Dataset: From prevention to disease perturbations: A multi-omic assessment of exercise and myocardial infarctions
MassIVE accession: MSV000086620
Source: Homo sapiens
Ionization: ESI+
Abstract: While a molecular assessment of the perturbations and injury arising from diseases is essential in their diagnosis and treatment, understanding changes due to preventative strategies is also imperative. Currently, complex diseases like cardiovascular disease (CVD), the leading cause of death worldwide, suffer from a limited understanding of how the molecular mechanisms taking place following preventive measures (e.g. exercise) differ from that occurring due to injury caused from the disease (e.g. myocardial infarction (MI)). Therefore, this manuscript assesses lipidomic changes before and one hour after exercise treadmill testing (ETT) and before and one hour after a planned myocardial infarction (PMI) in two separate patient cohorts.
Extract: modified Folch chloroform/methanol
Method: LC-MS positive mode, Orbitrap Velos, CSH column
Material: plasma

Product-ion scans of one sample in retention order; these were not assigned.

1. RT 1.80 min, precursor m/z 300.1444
- big peaks (over 33%): 283.2569,282.2830
- mid-size peaks (8 to 33%): 281.2630,259.0254,256.1224,241.9254,240.9148,240.3006,168.1063,108.0187

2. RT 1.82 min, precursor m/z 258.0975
- big peaks (over 33%): 241.1942,199.8617
- mid-size peaks (8 to 33%): 234.7724,230.2755,226.0218,215.0522,213.8289,196.1659,131.1248,95.1093

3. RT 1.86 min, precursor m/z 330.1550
- big peaks (over 33%): 313.2044,312.2735,272.8787,272.1341,270.1961,244.9770,211.0179,185.9974,165.0830
- mid-size peaks (8 to 33%): 267.2685

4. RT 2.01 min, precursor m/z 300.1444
- big peaks (over 33%): 282.9995,282.1295,258.1441,242.1078,241.1385
- mid-size peaks (8 to 33%): 272.1065,240.1151,215.9641,139.9880,106.0674

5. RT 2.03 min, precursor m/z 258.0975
- big peaks (over 33%): 258.0995,241.1779,240.2350
- mid-size peaks (8 to 33%): 230.0656,215.9211,213.1459,201.2424,197.9236,196.2073,186.0897

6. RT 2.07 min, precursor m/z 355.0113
- big peaks (over 33%): 337.0152,309.0077,294.9996,292.9875
- mid-size peaks (8 to 33%): 311.0140,310.0278,247.1559
- small peaks (up to 8%): 336.4123,251.1290,238.9765

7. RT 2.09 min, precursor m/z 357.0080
- big peaks (over 33%): 339.0630,310.9790,296.9415,294.9400
- mid-size peaks (8 to 33%): 338.0259,312.9615,312.0100,309.9656,295.9497,247.0783

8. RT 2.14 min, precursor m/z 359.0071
- big peaks (over 33%): 341.0450,313.0246,298.9735,297.0011
- mid-size peaks (8 to 33%): 339.9994,339.0064,314.9690,312.0048,297.9436,247.2080

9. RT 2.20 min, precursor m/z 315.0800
- big peaks (over 33%): 300.0980,297.0854,287.1549,255.0919,187.0579
- mid-size peaks (8 to 33%): 298.1130,296.2226,269.3129,265.1901,182.0473

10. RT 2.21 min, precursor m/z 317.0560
- big peaks (over 33%): 299.0040,289.0334,270.9759
- mid-size peaks (8 to 33%): 301.1507,298.2050
- small peaks (up to 8%): 288.0572,273.1278,257.0089,256.1090,188.1882

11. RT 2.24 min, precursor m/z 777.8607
- big peaks (over 33%): 759.8866,558.8628
- mid-size peaks (8 to 33%): 704.8326,686.8021
- small peaks (up to 8%): 631.9562,524.1073

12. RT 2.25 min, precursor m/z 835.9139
- big peaks (over 33%): 811.0056,799.9117
- mid-size peaks (8 to 33%): 817.2797,803.4163,800.5188,792.2516,777.9064,694.0643,691.9961,358.1201

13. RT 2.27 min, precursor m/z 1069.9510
- big peaks (over 33%): 972.1738,293.0420
- mid-size peaks (8 to 33%): 1051.7069,1024.0404,716.1473,715.1237,713.9974,677.2107,671.5812,670.1796

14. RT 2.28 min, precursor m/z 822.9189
- big peaks (over 33%): 558.8854,541.8828,531.8984
- mid-size peaks (8 to 33%): 686.7981,430.9731,413.9704,386.9824
- small peaks (up to 8%): 540.8752,496.8489,485.8330

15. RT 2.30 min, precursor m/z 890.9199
- big peaks (over 33%): 777.7426
- mid-size peaks (8 to 33%): 873.6166,830.5006,813.7313,778.9660,758.6284
- small peaks (up to 8%): 845.3087,837.7275,707.4366,643.5417

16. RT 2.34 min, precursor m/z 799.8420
- big peaks (over 33%): 799.8423,413.9700
- mid-size peaks (8 to 33%): 671.9293
- small peaks (up to 8%): 753.8388,649.9485,627.9055,558.8790,540.8752,505.0335,412.9626

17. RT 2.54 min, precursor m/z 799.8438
- big peaks (over 33%): 799.8420,413.9699
- mid-size peaks (8 to 33%): 671.9282
- small peaks (up to 8%): 753.8424,558.8884,540.8746,412.9628,357.9542,279.3364,128.9533

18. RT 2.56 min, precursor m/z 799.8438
- big peaks (over 33%): 774.6475,770.8487,770.1855,740.0804,718.1423,671.9340,635.7634
- mid-size peaks (8 to 33%): 755.8276,741.9218,717.2995

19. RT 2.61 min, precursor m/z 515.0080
- big peaks (over 33%): 268.9983,186.9953,104.9920

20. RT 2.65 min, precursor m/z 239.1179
- big peaks (over 33%): 195.1002,194.1856,133.1660
- mid-size peaks (8 to 33%): 222.0759,221.2415,207.1613,177.2149,151.1725,108.9760
- small peaks (up to 8%): 172.9911

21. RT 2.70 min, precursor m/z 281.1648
- big peaks (over 33%): 264.2209,263.1012,245.2238,239.0750,207.1268,199.0209,105.0640
- mid-size peaks (8 to 33%): 249.1057,223.1729,193.1995

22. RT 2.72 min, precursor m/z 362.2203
- big peaks (over 33%): 261.0768
- mid-size peaks (8 to 33%): 319.1977,218.1211
- small peaks (up to 8%): 344.1750

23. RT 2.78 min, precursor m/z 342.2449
- big peaks (over 33%): 241.1244,240.1212
- mid-size peaks (8 to 33%): 342.2445,239.1176
- small peaks (up to 8%): 128.9535

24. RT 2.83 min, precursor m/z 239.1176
- big peaks (over 33%): 195.2051,194.0875
- mid-size peaks (8 to 33%): 221.1187,133.1643
- small peaks (up to 8%): 206.0543,181.1609

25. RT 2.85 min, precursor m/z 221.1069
- big peaks (over 33%): 203.0898,193.2375,185.1920
- mid-size peaks (8 to 33%): 219.1359,204.1607,179.1371,161.1683,158.9785,147.1873,137.1533

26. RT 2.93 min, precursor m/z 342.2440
- big peaks (over 33%): 241.0958,240.1034,239.0766

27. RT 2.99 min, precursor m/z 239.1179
- big peaks (over 33%): 221.0478,133.1468
- mid-size peaks (8 to 33%): 222.1521,203.1291,194.1788,183.2202,181.0902,177.1041,157.1544,156.1942

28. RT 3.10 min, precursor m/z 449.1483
- big peaks (over 33%): 393.0858,337.0232
- mid-size peaks (8 to 33%): 449.1434,260.9921,128.9532
- small peaks (up to 8%): 328.8333,318.0518,286.0258,164.9204,163.0151

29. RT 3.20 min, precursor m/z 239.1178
- big peaks (over 33%): 221.0971,133.0891
- mid-size peaks (8 to 33%): 222.2254,207.1771,202.9367,185.0596,181.1400,179.1106,177.1352
- small peaks (up to 8%): 211.2239

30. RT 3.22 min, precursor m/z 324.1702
- big peaks (over 33%): 306.1696
- mid-size peaks (8 to 33%): 307.1809,281.1428,279.2239,239.0242
- small peaks (up to 8%): 289.0595,278.1052,265.0587,263.9293,252.0450

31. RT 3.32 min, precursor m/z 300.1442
- big peaks (over 33%): 283.2229
- mid-size peaks (8 to 33%): 272.1829,268.3015,256.1171,241.0296,240.1117
- small peaks (up to 8%): 253.9961,245.2181,239.0446,97.0966

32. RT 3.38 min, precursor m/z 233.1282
- big peaks (over 33%): 148.1257
- mid-size peaks (8 to 33%): 233.1292,215.1068,189.1413,173.1739,58.0536
- small peaks (up to 8%): 216.1462,205.2552,187.1896,175.1410

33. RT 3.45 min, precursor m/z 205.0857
- big peaks (over 33%): 205.0874,164.9203
- mid-size peaks (8 to 33%): 187.0840,178.9608,162.9269,160.9483,113.8706,95.0258,93.8589,90.0093

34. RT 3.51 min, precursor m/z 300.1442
- big peaks (over 33%): 283.1081,282.0725
- mid-size peaks (8 to 33%): 284.1402,265.2704,255.0843,254.0973,242.0832,240.1721,227.1686
- small peaks (up to 8%): 272.1905

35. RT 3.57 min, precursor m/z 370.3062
- big peaks (over 33%): 334.1958
- mid-size peaks (8 to 33%): 352.1868,312.3030,288.3540,243.2726
- small peaks (up to 8%): 353.2581,309.9845,260.2272,244.2589,147.1818

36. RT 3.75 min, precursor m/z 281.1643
- big peaks (over 33%): 263.2805,207.1350,206.0633
- mid-size peaks (8 to 33%): 264.3091,245.2564,235.2265,222.9877,205.1743,151.0925,149.0743

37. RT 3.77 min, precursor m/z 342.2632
- big peaks (over 33%): 283.1414
- mid-size peaks (8 to 33%): 181.1917,163.1063,85.0208
- small peaks (up to 8%): 241.1219,240.1206,239.0647,199.1616

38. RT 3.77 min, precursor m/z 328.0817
- big peaks (over 33%): 328.0817
- small peaks (up to 8%): 291.1122,288.8590,283.2616,273.2058,255.1950,226.8860,215.0700,186.9115,98.9841

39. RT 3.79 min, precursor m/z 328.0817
- big peaks (over 33%): 311.2058,310.2332,309.2463,292.2479,283.3487,267.2320,256.2916,255.2658,253.2285,252.1013

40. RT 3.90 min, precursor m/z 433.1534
- big peaks (over 33%): 377.0665,335.1721,321.0090
- mid-size peaks (8 to 33%): 433.1577,279.0837,244.9515,223.0250,215.1517
- small peaks (up to 8%): 415.3069,271.1708

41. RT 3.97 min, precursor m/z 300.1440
- big peaks (over 33%): 283.2236
- mid-size peaks (8 to 33%): 282.2343,281.2351,240.1711
- small peaks (up to 8%): 272.2639,265.2778,264.2860,254.1009,228.2361,144.1245

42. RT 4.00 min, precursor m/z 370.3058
- big peaks (over 33%): 353.1748,334.2041,244.2644,161.2112
- mid-size peaks (8 to 33%): 310.1605,285.0507,243.2209,215.2622,203.2557,147.0234

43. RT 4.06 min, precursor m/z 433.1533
- big peaks (over 33%): 415.2929,377.0741,335.2343,320.9891
- mid-size peaks (8 to 33%): 414.3763,397.2875,388.2948,279.1610,244.9059,215.1814

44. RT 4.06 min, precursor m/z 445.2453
- big peaks (over 33%): 445.2428
- mid-size peaks (8 to 33%): 359.0285,346.9035,346.8167,341.0197,300.1457,284.8710,269.2079,164.9204,128.9536

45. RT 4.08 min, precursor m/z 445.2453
- big peaks (over 33%): 429.1678
- mid-size peaks (8 to 33%): 427.3871,426.6943,387.1676,385.8521,385.1390,360.0383,355.3859,333.1624,329.2081

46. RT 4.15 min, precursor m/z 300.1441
- big peaks (over 33%): 283.2189,282.1205
- mid-size peaks (8 to 33%): 272.3217,258.0446,255.1559,241.2002,240.3001
- small peaks (up to 8%): 258.9525,199.1643,156.8678

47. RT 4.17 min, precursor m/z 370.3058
- big peaks (over 33%): 352.2634,334.2213
- mid-size peaks (8 to 33%): 353.1366,314.2246,288.2839,247.2375,243.2495,208.1589,189.1506,161.1463

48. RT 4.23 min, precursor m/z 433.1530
- big peaks (over 33%): 377.0441
- mid-size peaks (8 to 33%): 415.2738,397.3090,335.1103,320.9751,279.0815,271.2367,244.9525,222.9637,215.0955

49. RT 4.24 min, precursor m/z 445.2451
- big peaks (over 33%): 445.2419
- mid-size peaks (8 to 33%): 343.1274,341.0198,300.1469,204.9401,202.9616,164.9195,128.9532,105.0077,97.9616

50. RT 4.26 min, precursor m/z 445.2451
- big peaks (over 33%): 429.0114
- mid-size peaks (8 to 33%): 445.2394,427.3925,426.7114,409.0172,387.1098,385.0088,362.9023
- small peaks (up to 8%): 399.3329,346.9558

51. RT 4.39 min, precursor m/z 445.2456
- big peaks (over 33%): 445.2422,300.1440
- mid-size peaks (8 to 33%): 362.8322,343.1344,342.8790,341.0158,220.9714,145.1032,128.9529,100.9223

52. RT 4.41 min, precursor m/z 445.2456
- big peaks (over 33%): 428.9384
- mid-size peaks (8 to 33%): 427.1402,400.9058,386.9294,385.0681,362.8857,360.0658,333.0398
- small peaks (up to 8%): 409.1943,399.3506

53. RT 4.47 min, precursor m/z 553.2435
- big peaks (over 33%): 495.1899,439.1285
- mid-size peaks (8 to 33%): 369.1806,195.0415
- small peaks (up to 8%): 463.0398,371.1595,301.7408,239.2734,161.8441,128.9530

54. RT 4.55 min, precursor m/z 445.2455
- big peaks (over 33%): 429.0213,427.1348
- mid-size peaks (8 to 33%): 387.2662,385.0932,362.9128,357.1386,333.1135,233.2258
- small peaks (up to 8%): 430.4155,386.3119

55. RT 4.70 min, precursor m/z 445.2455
- big peaks (over 33%): 445.2463,128.9526
- mid-size peaks (8 to 33%): 346.9169,300.1450,164.9203,157.8745,145.1035,141.1328,123.0698,99.0343

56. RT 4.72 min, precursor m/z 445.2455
- big peaks (over 33%): 429.0867,427.2986
- mid-size peaks (8 to 33%): 436.7403,428.3266,409.3356,386.8440,385.0306,363.0023,360.3163,333.1359

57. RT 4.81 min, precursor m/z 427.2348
- big peaks (over 33%): 410.3185,409.2957,315.2554,269.1888,185.0913
- mid-size peaks (8 to 33%): 381.3719,345.0832,297.3406,287.3431,203.1193

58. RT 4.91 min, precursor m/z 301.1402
- big peaks (over 33%): 301.1446,283.1808
- mid-size peaks (8 to 33%): 282.2264,265.2870,240.2444
- small peaks (up to 8%): 284.2420,245.1503,241.0984,212.9596,205.1168

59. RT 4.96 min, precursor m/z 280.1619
- big peaks (over 33%): 263.2008,262.2225,244.2078
- mid-size peaks (8 to 33%): 261.2157,245.2336,206.1002,205.0417
- small peaks (up to 8%): 164.1703,150.0247,149.0648

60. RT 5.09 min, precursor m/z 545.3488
- big peaks (over 33%): 164.9211,96.0805
- mid-size peaks (8 to 33%): 211.0012,128.9529,97.0837
- small peaks (up to 8%): 538.3224,227.0831,226.1048,224.0173,167.9932

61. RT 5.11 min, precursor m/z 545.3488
- big peaks (over 33%): 536.3322,528.3403,527.2847,526.4389,487.3332,485.2741,463.0760,460.0303,249.9001
- mid-size peaks (8 to 33%): 486.7082

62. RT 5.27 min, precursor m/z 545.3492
- big peaks (over 33%): 536.5891,527.3988,501.2010,487.1202,485.0802,249.9057
- mid-size peaks (8 to 33%): 545.3442,526.2382,487.9378,481.0906

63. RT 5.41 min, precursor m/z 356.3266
- big peaks (over 33%): 339.2103,338.1367,318.2726
- mid-size peaks (8 to 33%): 320.2824,313.1818,311.3161,298.8910,298.0302,297.0378,296.1907

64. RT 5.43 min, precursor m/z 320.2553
- big peaks (over 33%): 264.0587,263.0407
- small peaks (up to 8%): 303.2673,302.3102,301.2773

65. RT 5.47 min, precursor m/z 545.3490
- big peaks (over 33%): 528.3989,527.3585,526.3293,501.1737,487.3934,485.3019,481.8647,415.4199,405.9222,373.3558

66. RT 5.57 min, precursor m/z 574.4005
- big peaks (over 33%): 485.2074,455.1832,376.1736,375.1595
- mid-size peaks (8 to 33%): 293.3135,264.7417,255.7236,189.8630,152.8094,132.1057

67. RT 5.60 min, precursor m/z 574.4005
- big peaks (over 33%): 557.4114,556.3723,555.5397,488.3528,485.2990
- mid-size peaks (8 to 33%): 566.0067,516.2703,515.3622,487.4205,455.3415

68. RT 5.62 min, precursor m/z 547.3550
- big peaks (over 33%): 530.2999,529.3207
- mid-size peaks (8 to 33%): 538.2262,528.4240,488.3300,487.3342
- small peaks (up to 8%): 531.1807,489.1413,486.5903,249.9974

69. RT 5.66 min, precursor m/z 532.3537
- big peaks (over 33%): 487.2713
- mid-size peaks (8 to 33%): 431.2036
- small peaks (up to 8%): 487.9581

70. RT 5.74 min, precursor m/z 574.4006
- big peaks (over 33%): 557.5100,556.4513,488.2973,487.1712
- mid-size peaks (8 to 33%): 555.4625,455.2668
- small peaks (up to 8%): 565.2080,537.2917,436.4083,431.4955

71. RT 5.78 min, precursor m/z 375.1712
- big peaks (over 33%): 375.1723,319.1094,263.0469
- small peaks (up to 8%): 320.1137

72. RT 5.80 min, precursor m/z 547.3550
- big peaks (over 33%): 538.6515,538.0186,530.3420,529.3519,528.6279,475.2511
- mid-size peaks (8 to 33%): 503.2083,488.2830,487.1552
- small peaks (up to 8%): 489.2827

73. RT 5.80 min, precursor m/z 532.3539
- big peaks (over 33%): 431.2344,375.1719
- mid-size peaks (8 to 33%): 487.2971
- small peaks (up to 8%): 532.3546,319.1092

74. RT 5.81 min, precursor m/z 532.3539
- big peaks (over 33%): 487.2851
- mid-size peaks (8 to 33%): 431.1717
- small peaks (up to 8%): 488.0220,486.6736

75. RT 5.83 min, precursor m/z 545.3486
- big peaks (over 33%): 528.3775,526.4613
- mid-size peaks (8 to 33%): 527.4086,492.0176,489.4733,483.2350,471.1867,417.3584,186.0615,184.1281

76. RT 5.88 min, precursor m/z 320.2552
- big peaks (over 33%): 263.0260
- mid-size peaks (8 to 33%): 264.0262
- small peaks (up to 8%): 302.2618

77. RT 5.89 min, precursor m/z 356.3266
- big peaks (over 33%): 338.3394,256.1763,255.1894
- mid-size peaks (8 to 33%): 339.2152,337.3857,319.3106,318.2496,296.0846,283.2834,215.0246

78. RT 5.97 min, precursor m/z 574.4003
- big peaks (over 33%): 488.3501,487.4505
- mid-size peaks (8 to 33%): 557.4669,556.4717,555.8011,481.3091,473.4040,466.3863,459.2015,455.3487

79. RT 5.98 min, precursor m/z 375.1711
- big peaks (over 33%): 375.1722,319.1093,263.0469

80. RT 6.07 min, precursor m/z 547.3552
- big peaks (over 33%): 530.3578,529.3690
- mid-size peaks (8 to 33%): 528.5898,489.3257,487.2382
- small peaks (up to 8%): 515.1838,491.2714,488.3572,485.2765,464.9917

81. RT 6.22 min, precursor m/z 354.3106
- big peaks (over 33%): 354.3116,337.3716,336.2879,296.2848
- mid-size peaks (8 to 33%): 335.3106,297.0324,295.0854,294.1454,279.2093,267.1195

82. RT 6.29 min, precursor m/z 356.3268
- big peaks (over 33%): 339.3075,320.2642
- mid-size peaks (8 to 33%): 356.3271,338.2370,300.3079,299.2262,296.9945,227.0578
- small peaks (up to 8%): 282.2254,281.2634

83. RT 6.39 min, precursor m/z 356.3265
- big peaks (over 33%): 320.2554
- mid-size peaks (8 to 33%): 268.0005
- small peaks (up to 8%): 343.3864,325.0324,321.3773,286.0103,151.0298,119.8638,117.0842,116.0708

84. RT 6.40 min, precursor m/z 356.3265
- big peaks (over 33%): 320.2512
- mid-size peaks (8 to 33%): 339.2488,338.3369
- small peaks (up to 8%): 340.2016,309.0494,298.2724,282.2691,268.0788,266.1814,265.2200

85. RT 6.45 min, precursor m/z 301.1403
- big peaks (over 33%): 283.2239
- mid-size peaks (8 to 33%): 284.2338,282.3458,266.3066,265.2264,245.1712,240.2191
- small peaks (up to 8%): 273.2896,247.2793,213.2307

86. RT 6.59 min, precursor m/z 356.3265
- big peaks (over 33%): 320.2587
- mid-size peaks (8 to 33%): 339.2336,338.3477
- small peaks (up to 8%): 300.2466,255.3034,245.2368

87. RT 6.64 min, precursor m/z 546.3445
- big peaks (over 33%): 184.0733,104.1067
- mid-size peaks (8 to 33%): 527.3324,185.0768
- small peaks (up to 8%): 546.3454,528.3347,186.0775,124.9997,105.1100

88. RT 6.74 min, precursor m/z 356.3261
- big peaks (over 33%): 339.2637,338.3269,320.3241,281.1880,264.1358
- mid-size peaks (8 to 33%): 310.3310,293.2538,282.2222,224.2030,118.0869

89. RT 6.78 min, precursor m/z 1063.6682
- big peaks (over 33%): 544.3391,520.3397,184.0733,104.1068
- mid-size peaks (8 to 33%): 502.3287,485.2540,484.2516,483.2480
- small peaks (up to 8%): 543.3251,526.3293

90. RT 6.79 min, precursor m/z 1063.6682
- big peaks (over 33%): 544.2939,543.3160,520.2820
- mid-size peaks (8 to 33%): 647.3777,623.3901,542.3100,526.2590,502.2581
- small peaks (up to 8%): 484.1974,483.2956

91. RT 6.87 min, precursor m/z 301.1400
- big peaks (over 33%): 283.2760,282.3368
- mid-size peaks (8 to 33%): 284.1487,265.1385,255.2125,245.1313,241.0595,240.3049,171.1716
- small peaks (up to 8%): 273.2164

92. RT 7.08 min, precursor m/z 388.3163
- big peaks (over 33%): 371.2064
- mid-size peaks (8 to 33%): 370.1884,347.2413,331.9761,129.1138
- small peaks (up to 8%): 352.4319,328.2707,327.2150,229.2784,160.0977

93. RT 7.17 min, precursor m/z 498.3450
- big peaks (over 33%): 480.3190,479.3079,185.0405,184.0517
- mid-size peaks (8 to 33%): 186.0413

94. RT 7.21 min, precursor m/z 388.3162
- big peaks (over 33%): 371.2692,347.1448,129.1315
- mid-size peaks (8 to 33%): 370.1515,342.3058,332.2536,328.1126
- small peaks (up to 8%): 357.1082,352.9736,306.2489

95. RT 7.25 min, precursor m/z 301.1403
- big peaks (over 33%): 301.1410
- small peaks (up to 8%): 245.0779

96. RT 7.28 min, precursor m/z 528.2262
- big peaks (over 33%): 96.0804
- mid-size peaks (8 to 33%): 528.2267
- small peaks (up to 8%): 387.2889

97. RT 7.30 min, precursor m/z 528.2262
- big peaks (over 33%): 510.2789,472.1345,387.2681,378.1816
- mid-size peaks (8 to 33%): 469.2616,466.2328,448.2266,433.1177,377.0342,241.1530

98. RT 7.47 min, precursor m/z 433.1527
- big peaks (over 33%): 377.0713
- mid-size peaks (8 to 33%): 335.1753,321.0228,279.0948,244.9922,223.0418,215.1296
- small peaks (up to 8%): 271.2712,159.0668

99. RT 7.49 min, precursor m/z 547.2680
- big peaks (over 33%): 184.0731,104.1067
- mid-size peaks (8 to 33%): 185.0766
- small peaks (up to 8%): 529.3470,528.3448,124.9994,105.1101

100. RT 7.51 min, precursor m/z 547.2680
- big peaks (over 33%): 529.3108,528.3307,184.0284
- mid-size peaks (8 to 33%): 491.2667
- small peaks (up to 8%): 530.3347,487.2905,185.0788

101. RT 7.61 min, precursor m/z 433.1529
- big peaks (over 33%): 377.0432,335.1531
- mid-size peaks (8 to 33%): 416.3503,320.9891,279.1041,244.9543,223.0115,215.2280
- small peaks (up to 8%): 415.2373,271.2395

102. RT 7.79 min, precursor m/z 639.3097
- big peaks (over 33%): 583.2180,582.3518
- mid-size peaks (8 to 33%): 581.3932
- small peaks (up to 8%): 527.1537,526.1500

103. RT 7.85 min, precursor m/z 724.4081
- big peaks (over 33%): 638.2820
- mid-size peaks (8 to 33%): 707.5488,706.5323,704.5832,659.2089,637.3245
- small peaks (up to 8%): 694.1412,665.2670,639.2583,325.1924

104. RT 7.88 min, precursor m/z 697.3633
- big peaks (over 33%): 688.4585,639.5043,637.3721
- mid-size peaks (8 to 33%): 679.6489,660.4341,659.4529,641.3870,638.4993,636.5076,325.2590

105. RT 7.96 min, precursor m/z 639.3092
- big peaks (over 33%): 583.2484
- mid-size peaks (8 to 33%): 639.3126,582.2458,527.1857,526.1818
- small peaks (up to 8%): 395.0904,394.0903,393.0878,338.0263,337.0228

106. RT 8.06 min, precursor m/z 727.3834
- big peaks (over 33%): 727.3849,669.3298,613.2676
- mid-size peaks (8 to 33%): 670.3356,369.1818
- small peaks (up to 8%): 614.2698,611.3273,610.3242,557.2053,128.9532

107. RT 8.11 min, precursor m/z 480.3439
- big peaks (over 33%): 480.3394,462.2705
- mid-size peaks (8 to 33%): 339.2788,240.0295,104.0651
- small peaks (up to 8%): 463.3615,419.2237,407.3108,184.0287,180.9918

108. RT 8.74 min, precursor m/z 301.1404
- big peaks (over 33%): 301.1413
- small peaks (up to 8%): 245.0786

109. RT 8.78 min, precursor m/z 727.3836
- big peaks (over 33%): 667.3698,613.2633,557.1891,487.2757,369.1826,184.0733,164.9205
- mid-size peaks (8 to 33%): 668.3700,642.4137,573.4058

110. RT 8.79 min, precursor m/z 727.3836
- big peaks (over 33%): 669.3244,668.5495,667.4743,642.3895,573.4276
- mid-size peaks (8 to 33%): 708.8380,691.4236,666.4848,574.4604,377.1663

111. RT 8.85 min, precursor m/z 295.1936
- big peaks (over 33%): 295.1939,277.2209
- mid-size peaks (8 to 33%): 278.1835,263.1566
- small peaks (up to 8%): 259.2949,253.1816,239.2079,235.2764,221.1978,179.2205

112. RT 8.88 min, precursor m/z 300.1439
- big peaks (over 33%): 283.2811,282.2888,240.0544,218.1356
- mid-size peaks (8 to 33%): 272.2767,264.0155,217.1578,200.0752,198.9551,167.9409

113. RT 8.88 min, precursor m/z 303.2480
- big peaks (over 33%): 303.2490
- small peaks (up to 8%): 235.8811,219.7818,209.1868,155.1222,90.9575

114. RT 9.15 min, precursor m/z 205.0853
- big peaks (over 33%): 205.0858
- mid-size peaks (8 to 33%): 128.8327

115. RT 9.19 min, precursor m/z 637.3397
- big peaks (over 33%): 637.3412,581.2823,353.1877
- mid-size peaks (8 to 33%): 525.2209
- small peaks (up to 8%): 525.1512,297.1251,241.0625,165.0311

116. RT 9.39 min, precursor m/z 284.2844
- big peaks (over 33%): 266.2793,248.2829
- small peaks (up to 8%): 267.2079,227.2510,199.2299,192.2101,185.2165,178.1887,164.1821,150.1609

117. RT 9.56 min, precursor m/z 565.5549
- big peaks (over 33%): 284.2882,283.2647,282.3012
- small peaks (up to 8%): 509.2056,266.2479,248.2769

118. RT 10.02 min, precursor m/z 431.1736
- big peaks (over 33%): 375.0659,311.2872
- mid-size peaks (8 to 33%): 413.2010,371.2588,343.0723,320.7631,319.0146,312.3636,225.0065,160.9877
